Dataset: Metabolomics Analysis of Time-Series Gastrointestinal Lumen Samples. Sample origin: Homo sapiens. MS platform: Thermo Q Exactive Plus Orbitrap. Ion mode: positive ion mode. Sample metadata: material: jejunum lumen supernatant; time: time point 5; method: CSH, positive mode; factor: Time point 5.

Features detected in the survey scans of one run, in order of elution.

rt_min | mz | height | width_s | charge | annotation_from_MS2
0.09 | 130.1596 | 1.3e6 | 10 | - | C8H20N+
0.17 | 130.1597 | 1.2e6 | 3 | - | C8H20N+
0.20 | 141.0010 | 3.8e6 | 27 | - |
0.33 | 130.1596 | 1.3e6 | 8 | - | C8H20N+
0.39 | 365.1069 | 7.1e6 | 2 | 1 |
0.39 | 393.1189 | 5.0e6 | 2 | - |
0.39 | 183.0871 | 4.1e6 | 2 | - | C6H15O6+
0.39 | 374.1308 | 3.8e6 | 2 | 1 | C12H24NO12+
0.39 | 379.0862 | 2.8e6 | 2 | 1 | C12H20NaO12+
0.39 | 360.1515 | 2.3e6 | 2 | 1 |
0.39 | 395.1347 | 2.2e6 | 2 | - |
0.39 | 346.1776 | 1.9e6 | 2 | - |
0.39 | 314.0931 | 1.8e6 | 2 | - |
0.39 | 625.1792 | 1.1e6 | 2 | 1 |
0.39 | 372.1150 | 1.1e6 | 2 | - |
0.39 | 570.3121 | 1.0e6 | 2 | 1 |
0.39 | 367.1225 | 8.4e5 | 2 | - |
0.39 | 165.0764 | 8.2e5 | 2 | - |
0.39 | 388.1639 | 7.8e5 | 2 | - |
0.39 | 166.0859 | 2.4e6 | 2 | 1 | C9H12NO2+
0.39 | 180.0873 | 2.2e6 | 2 | - |
0.39 | 501.1022 | 2.0e6 | 2 | 1 |
0.39 | 182.0816 | 1.8e6 | 2 | - |
0.39 | 136.0624 | 1.6e6 | 2 | - |
0.39 | 391.1031 | 1.6e6 | 2 | - |
0.39 | 479.1202 | 1.6e6 | 3 | 1 |
0.39 | 198.0981 | 1.4e6 | 2 | - |
0.39 | 412.2110 | 1.3e6 | 2 | - |
0.39 | 132.1024 | 1.2e6 | 3 | - |
0.39 | 647.1611 | 1.1e6 | 2 | 1 |
0.39 | 188.0713 | 1.0e6 | 2 | - |
0.39 | 258.1112 | 1.0e6 | 2 | - |
0.39 | 377.0706 | 7.7e5 | 2 | - |
0.40 | 205.0690 | 2.7e8 | 2 | 1 |
0.40 | 275.0861 | 7.1e6 | 2 | 1 |
0.40 | 277.1017 | 4.3e6 | 2 | 1 |
0.40 | 387.1489 | 3.4e6 | 2 | - |
0.40 | 317.0855 | 2.5e6 | 2 | - |
0.40 | 144.1025 | 2.0e6 | 2 | 1 |
0.40 | 355.1016 | 1.4e6 | 2 | - |
0.40 | 345.0806 | 1.2e6 | 2 | - |
0.40 | 287.0748 | 1.1e6 | 2 | - |
0.40 | 325.0908 | 1.0e6 | 2 | - |
0.40 | 385.1331 | 9.9e5 | 2 | - |
0.40 | 233.0642 | 8.4e5 | 2 | - |
0.41 | 203.0535 | 6.2e7 | 2 | 1 |
0.41 | 221.0430 | 4.8e6 | 2 | - |
0.41 | 219.0847 | 4.1e6 | 2 | - |
0.41 | 155.0544 | 3.1e6 | 2 | - |
0.41 | 136.0487 | 2.1e6 | 1 | - |
0.41 | 140.0687 | 1.9e6 | 2 | - |
0.41 | 301.1195 | 1.6e6 | 6 | 1 |
0.41 | 409.1848 | 1.4e6 | 2 | - |
0.41 | 275.1112 | 1.3e6 | 2 | - |
0.41 | 318.1285 | 1.2e6 | 1 | - |
0.41 | 231.0848 | 1.1e6 | 2 | - |
0.41 | 291.0600 | 7.9e5 | 2 | - |
0.41 | 246.0858 | 7.9e5 | 2 | - |
0.42 | 217.1055 | 5.0e6 | 2 | 1 |
0.42 | 195.1235 | 4.9e6 | 3 | 1 |
0.42 | 173.0791 | 3.7e6 | 2 | - |
0.42 | 151.0974 | 3.6e6 | 3 | - |
0.42 | 219.0273 | 2.6e6 | 2 | - |
0.42 | 152.0609 | 1.4e6 | 2 | - |
0.42 | 239.1498 | 1.3e6 | 3 | - |
0.42 | 168.1238 | 1.2e6 | 3 | - |
0.42 | 236.0729 | 1.1e6 | 4 | - |
0.42 | 300.2028 | 8.0e5 | 4 | - |
0.42 | 154.0749 | 1.9e6 | 4 | - |
0.42 | 196.0783 | 1.2e6 | 3 | - |
0.44 | 325.1172 | 3.2e6 | 3 | 1 | C16H18N2NaO4+
0.44 | 190.0272 | 1.1e6 | 3 | - |
0.44 | 152.0711 | 5.9e8 | 4 | 1 | C8H10NO2+
0.44 | 174.0533 | 1.8e7 | 3 | 1 |
0.44 | 533.3278 | 7.6e6 | 2 | 1 |
0.44 | 323.1015 | 4.9e6 | 4 | 1 |
0.44 | 153.0683 | 2.1e6 | 4 | - |
0.44 | 399.2005 | 1.9e6 | 2 | - |
0.44 | 339.0756 | 1.7e6 | 3 | 1 |
0.44 | 134.0606 | 1.6e6 | 4 | - |
0.44 | 498.2905 | 1.6e6 | 2 | 1 |
0.44 | 516.3011 | 1.5e6 | 2 | 1 |
0.44 | 166.0871 | 1.1e6 | 3 | - | C9H12NO2+
0.44 | 365.1218 | 1.0e6 | 4 | - |
0.44 | 570.3122 | 1.0e6 | 2 | - |
0.44 | 480.2801 | 8.0e5 | 3 | - |
0.45 | 130.1596 | 5.5e7 | 3 | 1 |
0.45 | 131.1630 | 4.8e6 | 3 | - |
0.45 | 303.1352 | 2.7e6 | 4 | 1 | C16H19N2O4+
0.45 | 355.1742 | 2.2e6 | 3 | 1 |
0.45 | 195.0885 | 2.0e6 | 3 | - |
0.45 | 501.1023 | 1.9e6 | 2 | 1 |
0.45 | 227.1764 | 1.9e6 | 3 | 1 | C12H23N2O2+
0.45 | 287.1114 | 1.7e6 | 2 | 1 |
0.45 | 249.1585 | 1.6e6 | 2 | - |
0.45 | 479.1203 | 1.2e6 | 3 | - |
0.45 | 397.1850 | 9.6e5 | 2 | - |
0.45 | 449.1799 | 9.2e5 | 3 | - |
0.45 | 257.1005 | 8.8e5 | 3 | - |
0.45 | 193.1444 | 8.2e5 | 3 | - |
